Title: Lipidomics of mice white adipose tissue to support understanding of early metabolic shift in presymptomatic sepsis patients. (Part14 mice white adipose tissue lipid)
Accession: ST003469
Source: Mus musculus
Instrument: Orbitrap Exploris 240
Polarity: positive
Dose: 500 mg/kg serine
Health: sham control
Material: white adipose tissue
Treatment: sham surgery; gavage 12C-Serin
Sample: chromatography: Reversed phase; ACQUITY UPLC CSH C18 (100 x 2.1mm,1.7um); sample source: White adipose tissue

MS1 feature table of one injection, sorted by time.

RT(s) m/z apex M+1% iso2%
687 800.617 2.3e5 61 -
691 857.148 2.9e5 - -
692 862.251 5.4e5 - -
692 864.250 3.7e5 55 23
692 817.193 2.6e5 - -
693 712.289 7.7e5 63 44
693 818.195 2.4e5 72 -
693 858.149 1.5e5 - -
694 855.150 3.6e5 70 -
694 710.572 1.4e5 53 -
695 863.252 4.1e5 - -
696 684.557 1.6e5 - -
698 596.525 3.4e5 46 -
698 601.480 1.8e5 - -
703 984.236 4.0e5 96 91
704 663.496 4.1e5 49 -
704 679.470 2.6e5 - -
705 658.541 9.4e5 43 -
705 774.253 4.3e5 73 49
707 686.573 2.1e5 58 -
709 688.588 2.3e5 40 -
709 1073.236 2.1e5 92 50
709 1072.234 1.7e5 - -
711 660.556 8.2e5 46 11
711 1100.266 3.1e5 109 100
712 665.511 2.8e5 47 -
714 1046.203 8.7e5 63 36
714 800.617 5.6e5 51 14
714 702.543 5.2e5 46 -
715 379.014 1.4e5 - -
716 1044.203 9.0e5 95 -
718 1049.205 1.4e5 - -
718 628.500 1.3e5 27 -
720 622.541 4.6e5 42 -
720 627.496 1.8e5 - -
722 684.557 4.1e5 48 -
724 689.513 1.9e5 47 25
724 624.520 1.6e5 34 -
726 752.559 4.9e5 - -
728 753.563 2.6e5 28 -
730 788.269 2.5e5 74 62
733 1013.269 6.2e5 89 52
733 1012.268 5.9e5 - -
734 1005.167 2.0e5 - -
734 1042.297 2.7e5 67 -
735 759.638 6.0e5 52 17
735 1026.281 2.3e5 85 80
735 214.918 2.0e5 - -
736 989.241 2.3e5 - -
736 1007.166 1.9e5 - -
736 1006.167 1.7e5 - -
736 1040.298 2.7e5 92 -
738 908.239 7.2e5 88 73
739 1101.266 4.7e5 - -
740 763.604 2.3e5 - -
741 1072.233 1.7e5 86 89
742 1044.203 1.0e6 95 -
742 1047.202 6.6e5 56 26
742 762.601 5.4e5 - -
742 1102.265 4.3e5 62 39
742 1100.266 4.2e5 - -
742 741.266 3.0e5 - -
742 742.264 2.4e5 47 -
743 1137.252 1.7e5 - -
744 611.221 2.7e5 - -
744 740.265 4.3e5 - -
744 220.935 1.3e5 - -
745 612.219 1.9e5 36 -
745 610.220 4.6e5 - -
745 1134.254 2.5e5 96 106
745 1191.316 1.5e5 100 71
747 655.492 1.7e5 - -
747 678.567 1.7e5 49 -
748 650.536 4.2e5 49 -
748 706.598 1.8e5 46 -
748 671.465 1.4e5 37 -
754 612.556 1.7e5 - -
755 938.283 1.6e5 - -
757 668.263 5.2e5 68 49
757 584.525 9.8e5 - -
758 589.480 9.5e5 39 8
758 605.454 4.8e5 49 -
758 933.324 2.8e5 - -
759 355.070 1.9e5 - -
759 893.184 1.6e5 - -
760 585.528 3.9e5 - -
760 934.339 3.2e5 74 60
760 815.214 2.2e5 63 72
760 939.285 1.5e5 81 50
761 949.362 9.4e5 80 53
761 1045.204 4.3e5 - -
761 299.062 2.2e5 - -
761 549.488 1.5e5 48 -
761 655.468 1.5e5 - -
761 1048.201 1.4e5 - -
761 948.361 9.0e5 - -
762 634.541 4.8e5 45 -
762 1100.266 2.8e5 94 100
762 639.496 2.4e5 54 -
762 203.086 2.2e5 - -
762 914.232 1.8e5 79 -
762 919.309 1.8e5 - -
762 892.184 1.8e5 - -
762 894.182 1.5e5 - -
762 203.081 1.3e5 - -
763 920.330 1.5e6 83 70
763 1072.234 1.9e5 78 95
763 728.559 1.9e5 - -
763 662.572 1.8e5 - -
763 812.672 2.8e5 - -
764 232.928 1.3e5 - -
765 811.669 4.4e5 - -
765 913.234 3.4e5 - -
768 964.301 7.3e5 88 85
769 789.620 1.1e6 31 -
769 785.653 2.5e5 52 -
771 686.572 2.4e5 60 -
774 743.194 2.9e5 - -
776 741.195 5.4e5 69 -
776 744.194 1.4e5 50 -
777 819.280 4.4e5 77 45
777 718.295 2.2e5 39 -
779 682.486 1.8e5 - -
780 339.289 1.8e5 - -
780 666.603 1.3e5 - -
781 660.555 1.1e6 - -
782 665.509 4.8e5 52 -
782 688.585 2.0e5 - -
783 661.559 5.5e5 - -
784 668.263 1.6e5 - -
785 566.551 4.7e5 45 -
785 548.540 1.8e5 - -
785 514.395 1.7e5 - -
785 1011.250 1.6e5 - -
785 543.340 1.6e5 - -
786 588.533 2.1e5 - -
786 274.274 2.0e5 - -
786 776.232 1.6e5 - -
786 639.640 1.6e5 42 -
786 1026.283 9.5e5 93 89
786 990.188 4.9e5 80 54
786 1007.165 4.8e5 61 43
786 1006.167 4.6e5 - -
786 1005.167 4.4e5 - -
786 989.186 2.9e5 - -
786 685.436 2.5e5 - -
786 760.464 2.1e5 - -
786 745.262 1.5e5 - -
786 720.539 1.4e5 - -
787 681.510 9.4e5 57 -
787 704.582 9.2e5 45 -
787 697.480 6.8e5 61 -
787 1072.234 5.1e5 94 82
787 968.211 4.7e5 - -
787 304.300 3.1e5 - -
787 970.209 2.7e5 - -
787 616.463 2.4e5 - -
787 856.633 1.9e5 - -
787 655.491 1.7e5 - -
787 1053.781 1.7e5 - -
787 1010.252 1.6e5 - -
787 861.631 1.5e5 - -
787 656.494 1.4e5 - -
787 836.615 1.4e5 84 -
787 1025.264 1.3e5 - -
788 732.614 8.4e5 53 12
788 718.599 7.4e5 58 -
788 1048.202 7.2e5 47 -
788 967.211 4.4e5 - -
788 650.536 4.0e5 - -
788 691.528 3.9e5 - -
788 1086.249 3.0e5 76 -
788 556.441 2.6e5 - -
788 763.563 2.0e5 - -
788 681.846 1.9e5 90 -
788 686.572 8.1e5 55 -
788 1044.296 5.7e5 - -
788 990.237 2.9e5 - -
788 572.437 2.1e5 - -
788 811.096 1.9e5 - -
789 908.238 9.5e5 88 81
789 1192.316 8.0e5 68 42
789 794.582 4.5e5 55 -
789 811.602 3.3e5 - -
789 658.510 2.9e5 - -
789 846.232 2.7e5 - -
789 600.468 2.7e5 - -
789 992.737 2.6e5 - -
789 724.536 2.4e5 - -
789 528.411 2.3e5 - -
789 730.537 2.3e5 - -
789 702.535 2.0e5 - -
789 844.616 2.0e5 - -
790 696.576 6.5e5 - -
790 694.562 4.1e5 - -
790 371.241 3.9e5 - -
790 814.634 3.9e5 - -
790 396.332 2.8e5 - -
790 792.579 2.7e5 - -
790 924.270 2.3e5 - -
